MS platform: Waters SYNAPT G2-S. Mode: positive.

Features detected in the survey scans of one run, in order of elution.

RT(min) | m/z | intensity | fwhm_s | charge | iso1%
10.75 | 225.1602 | 5.8e2 | 57 | - | -
10.75 | 118.0655 | 5.7e2 | 166 | - | -
10.75 | 402.0960 | 4.8e2 | 25 | - | -
10.75 | 332.1830 | 3.9e2 | 32 | - | -
10.75 | 792.6672 | 3.1e2 | 52 | - | -
10.83 | 119.0880 | 6.7e2 | 208 | - | -
10.83 | 414.1653 | 5.4e2 | 122 | - | -
10.83 | 459.4729 | 4.6e2 | 69 | - | -
10.83 | 104.0713 | 3.0e2 | 60 | - | -
10.89 | 787.5955 | 6.5e2 | 32 | - | -
10.89 | 357.0115 | 4.6e2 | 62 | - | -
10.89 | 732.5464 | 4.2e2 | 37 | - | -
10.89 | 171.1137 | 3.5e2 | 32 | - | -
10.89 | 459.2760 | 3.4e2 | 33 | - | -
10.97 | 550.3404 | 5.6e2 | 355 | - | -
10.97 | 652.4019 | 3.2e2 | 28 | - | -
10.97 | 166.0865 | 3.2e2 | 40 | - | -
10.97 | 277.1041 | 2.8e2 | 33 | - | -
11.03 | 200.1274 | 7.5e2 | 77 | - | -
11.03 | 227.2005 | 6.4e2 | 89 | - | -
11.03 | 252.1238 | 5.8e2 | 28 | - | -
11.03 | 837.2460 | 5.2e2 | 28 | - | -
11.03 | 344.2978 | 4.4e2 | 42 | - | -
11.03 | 149.0966 | 4.3e2 | 32 | - | -
11.03 | 268.9791 | 4.2e2 | 20 | - | -
11.03 | 399.3563 | 3.8e2 | 80 | - | -
11.08 | 182.0810 | 7.4e2 | 114 | - | -
11.08 | 216.9281 | 7.2e2 | 45 | - | -
11.08 | 252.1954 | 6.9e2 | 50 | - | -
11.08 | 283.0133 | 6.9e2 | 15 | - | -
11.08 | 253.1432 | 6.8e2 | 179 | - | -
11.08 | 280.1901 | 6.7e2 | 345 | - | -
11.08 | 180.8942 | 6.0e2 | 44 | - | -
11.08 | 415.2538 | 5.8e2 | 53 | - | -
11.08 | 786.5926 | 5.3e2 | 77 | - | -
11.08 | 275.1071 | 5.1e2 | 37 | - | -
11.08 | 212.9874 | 4.9e2 | 77 | - | -
11.08 | 171.9776 | 4.4e2 | 49 | - | -
11.08 | 337.1422 | 3.1e2 | 24 | - | -
11.16 | 331.1899 | 6.6e2 | 45 | - | -
11.16 | 608.3817 | 5.9e2 | 77 | - | -
11.16 | 228.1007 | 5.6e2 | 62 | - | -
11.16 | 407.3342 | 4.8e2 | 40 | - | -
11.16 | 161.0956 | 4.5e2 | 32 | - | -
11.16 | 271.2012 | 4.4e2 | 45 | - | -
11.16 | 233.1613 | 4.4e2 | 53 | - | -
11.16 | 162.1127 | 3.9e2 | 32 | - | -
11.16 | 489.2903 | 3.8e2 | 52 | - | -
11.22 | 252.9388 | 6.3e2 | 251 | - | -
11.22 | 136.0623 | 6.0e2 | 52 | - | -
11.22 | 506.3145 | 6.0e2 | 166 | - | -
11.22 | 200.1409 | 4.6e2 | 37 | - | -
11.22 | 288.0863 | 4.4e2 | 40 | - | -
11.22 | 305.1834 | 4.3e2 | 45 | - | -
11.22 | 693.1791 | 4.0e2 | 49 | - | -
11.22 | 259.2832 | 4.0e2 | 32 | - | -
11.22 | 144.1022 | 3.3e2 | 25 | - | -
11.30 | 413.2625 | 7.4e2 | 24 | - | -
11.30 | 112.8958 | 7.1e2 | 65 | - | -
11.30 | 135.0806 | 5.1e2 | 85 | - | -
11.30 | 269.2658 | 4.2e2 | 73 | - | -
11.30 | 294.1533 | 3.8e2 | 49 | - | -
11.30 | 286.3087 | 3.5e2 | 60 | - | -
11.30 | 149.9977 | 3.2e2 | 28 | - | -
11.36 | 178.0052 | 4.8e2 | 49 | - | -
11.36 | 430.0872 | 4.5e2 | 37 | - | -
11.36 | 614.1759 | 4.5e2 | 77 | - | -
11.44 | 195.1186 | 6.4e2 | 28 | - | -
11.44 | 280.1379 | 6.2e2 | 77 | - | -
11.44 | 802.2403 | 5.3e2 | 70 | - | -
11.44 | 177.1269 | 4.1e2 | 40 | - | -
11.44 | 376.0985 | 3.5e2 | 24 | - | -
11.44 | 752.2185 | 3.4e2 | 57 | - | -
11.50 | 400.9826 | 5.8e2 | 105 | - | -
11.50 | 328.2085 | 5.7e2 | 82 | - | -
11.50 | 556.4358 | 5.0e2 | 49 | - | -
11.50 | 476.2998 | 4.7e2 | 57 | - | -
11.50 | 222.1697 | 4.4e2 | 69 | - | -
11.56 | 231.2509 | 5.7e2 | 369 | - | -
11.56 | 200.1289 | 5.6e2 | 40 | - | -
11.56 | 224.1644 | 5.5e2 | 105 | - | -
11.56 | 723.5048 | 5.0e2 | 40 | - | -
11.56 | 444.2419 | 3.5e2 | 24 | - | -
11.64 | 160.9013 | 7.4e2 | 122 | - | -
11.64 | 192.1233 | 7.4e2 | 114 | - | -
11.64 | 225.1447 | 7.3e2 | 114 | - | -
11.64 | 281.1854 | 4.9e2 | 105 | - | -
11.64 | 384.0633 | 4.6e2 | 37 | - | -
11.64 | 540.4423 | 4.5e2 | 57 | - | -
11.64 | 277.1914 | 4.3e2 | 53 | - | -
11.64 | 311.2036 | 4.2e2 | 25 | - | -
11.64 | 430.2391 | 4.1e2 | 62 | - | -
11.70 | 486.5012 | 5.7e2 | 158 | - | -
11.70 | 186.0583 | 5.0e2 | 77 | - | -
11.70 | 693.1743 | 4.7e2 | 37 | - | -
11.70 | 478.2794 | 4.1e2 | 77 | - | -
11.70 | 487.5054 | 3.7e2 | 28 | - | -
11.78 | 176.8753 | 7.0e2 | 65 | - | -
11.78 | 354.1744 | 6.4e2 | 77 | - | -
11.78 | 239.1491 | 6.4e2 | 94 | - | -
11.78 | 204.1125 | 6.3e2 | 62 | - | -
11.78 | 206.1388 | 5.2e2 | 40 | - | -
11.78 | 293.1714 | 5.1e2 | 57 | - | -
11.78 | 212.2004 | 3.5e2 | 37 | - | -
11.83 | 178.1435 | 7.3e2 | 358 | - | -
11.83 | 363.3091 | 5.7e2 | 139 | - | -
11.83 | 152.0711 | 4.8e2 | 69 | - | -
11.83 | 178.1239 | 4.2e2 | 40 | - | -
11.83 | 207.1489 | 3.5e2 | 42 | - | -
11.91 | 418.0415 | 7.4e2 | 45 | - | -
11.91 | 306.3045 | 6.0e2 | 204 | - | -
11.91 | 234.1477 | 4.8e2 | 25 | - | -
11.91 | 228.1045 | 4.2e2 | 73 | - | -
11.91 | 179.1177 | 3.6e2 | 85 | - | -
11.91 | 282.2053 | 2.9e2 | 32 | - | -
11.97 | 170.1290 | 7.3e2 | 188 | - | -
11.97 | 238.1800 | 6.3e2 | 102 | - | -
11.97 | 503.1032 | 5.6e2 | 106 | - | -
11.97 | 457.2712 | 5.1e2 | 60 | - | -
11.97 | 331.1914 | 3.8e2 | 32 | - | -
12.03 | 752.2303 | 7.0e2 | 219 | - | -
12.03 | 162.0084 | 5.1e2 | 207 | - | -
12.03 | 343.0153 | 5.1e2 | 85 | - | -
12.03 | 348.1579 | 3.9e2 | 65 | - | -
12.11 | 251.0446 | 7.3e2 | 102 | - | -
12.11 | 200.1275 | 6.6e2 | 97 | - | -
12.11 | 283.0129 | 5.8e2 | 45 | - | -
12.11 | 176.1283 | 5.6e2 | 77 | - | -
12.11 | 376.0966 | 4.5e2 | 25 | - | -
12.11 | 311.2023 | 3.9e2 | 33 | - | -
12.11 | 135.0798 | 3.1e2 | 28 | - | -
12.17 | 122.9803 | 5.4e2 | 194 | - | -
12.17 | 441.2957 | 5.2e2 | 114 | - | -
12.17 | 280.0969 | 5.0e2 | 40 | - | -
12.17 | 151.0964 | 5.0e2 | 77 | - | -
12.17 | 343.9911 | 4.1e2 | 45 | - | -
12.17 | 402.0958 | 4.0e2 | 32 | - | -
12.17 | 157.0424 | 4.0e2 | 45 | - | -
12.17 | 177.1267 | 3.9e2 | 40 | - | -
12.17 | 122.9569 | 3.7e2 | 40 | - | -
12.25 | 400.0351 | 5.0e2 | 40 | - | -
12.25 | 327.0759 | 4.3e2 | 64 | - | -
12.25 | 135.1187 | 3.5e2 | 20 | - | -
12.25 | 172.9745 | 3.2e2 | 45 | - | -
12.31 | 196.8839 | 7.2e2 | 166 | - | -
12.31 | 365.0503 | 6.3e2 | 37 | - | -
12.31 | 419.0383 | 5.4e2 | 24 | - | -
12.31 | 190.1203 | 3.3e2 | 24 | - | -
12.39 | 351.0973 | 5.3e2 | 37 | - | -
12.39 | 407.3339 | 3.9e2 | 37 | - | -
12.39 | 212.8510 | 3.9e2 | 52 | - | -
12.45 | 763.2028 | 6.5e2 | 52 | - | -
12.45 | 764.2229 | 5.5e2 | 28 | - | -
12.45 | 663.4619 | 4.3e2 | 15 | - | -
12.45 | 369.3847 | 3.5e2 | 25 | - | -
12.51 | 164.0916 | 4.8e2 | 117 | - | -
12.51 | 178.0037 | 4.2e2 | 28 | - | -
12.51 | 208.1331 | 4.2e2 | 32 | - | -
12.51 | 297.0448 | 4.1e2 | 62 | - | -
12.51 | 104.0711 | 3.7e2 | 25 | - | -
12.59 | 206.1389 | 6.2e2 | 15 | - | -
12.59 | 237.1565 | 5.5e2 | 50 | - | -
12.59 | 349.0728 | 5.2e2 | 45 | - | -
12.59 | 750.5224 | 4.6e2 | 69 | - | -
12.59 | 151.1153 | 3.3e2 | 32 | - | -
12.64 | 398.1995 | 7.0e2 | 65 | - | -
12.64 | 195.0137 | 6.6e2 | 119 | - | -
12.64 | 163.9890 | 4.9e2 | 49 | - | -
12.64 | 118.0652 | 4.4e2 | 74 | - | -
12.64 | 242.2836 | 4.1e2 | 159 | - | -
12.64 | 176.1275 | 4.1e2 | 20 | - | -
12.64 | 178.1219 | 4.0e2 | 40 | - | -
12.64 | 564.3529 | 3.9e2 | 94 | - | -
12.64 | 155.1182 | 3.6e2 | 37 | - | -
12.72 | 260.9637 | 5.1e2 | 107 | - | -
12.72 | 427.3874 | 3.7e2 | 28 | - | -
12.72 | 133.1017 | 3.6e2 | 37 | - | -
12.72 | 458.2221 | 3.1e2 | 32 | - | -
12.78 | 225.1954 | 5.3e2 | 135 | - | -
12.78 | 204.1124 | 4.9e2 | 37 | - | -
12.78 | 376.1883 | 4.3e2 | 72 | - | -
12.78 | 170.0969 | 3.1e2 | 20 | - | -
12.86 | 462.2871 | 6.2e2 | 42 | - | -
12.86 | 365.0485 | 6.2e2 | 166 | - | -
12.86 | 328.2124 | 4.4e2 | 24 | - | -
12.86 | 464.2369 | 3.8e2 | 20 | - | -
12.86 | 107.0854 | 3.3e2 | 37 | - | -
12.92 | 416.0358 | 6.9e2 | 143 | - | -
12.92 | 122.9806 | 6.4e2 | 45 | - | -
12.92 | 136.0618 | 4.2e2 | 106 | - | -
12.92 | 220.1695 | 3.5e2 | 42 | - | -
12.92 | 303.1685 | 3.2e2 | 37 | - | -
12.98 | 170.1176 | 5.5e2 | 183 | - | -
12.98 | 173.1305 | 5.3e2 | 53 | - | -
12.98 | 326.1970 | 4.5e2 | 28 | - | -
12.98 | 210.1124 | 4.4e2 | 49 | - | -
12.98 | 253.1910 | 3.6e2 | 57 | - | -
12.98 | 177.1274 | 3.2e2 | 24 | - | -
13.06 | 206.1384 | 5.8e2 | 69 | - | -
13.06 | 228.1039 | 4.5e2 | 20 | - | -
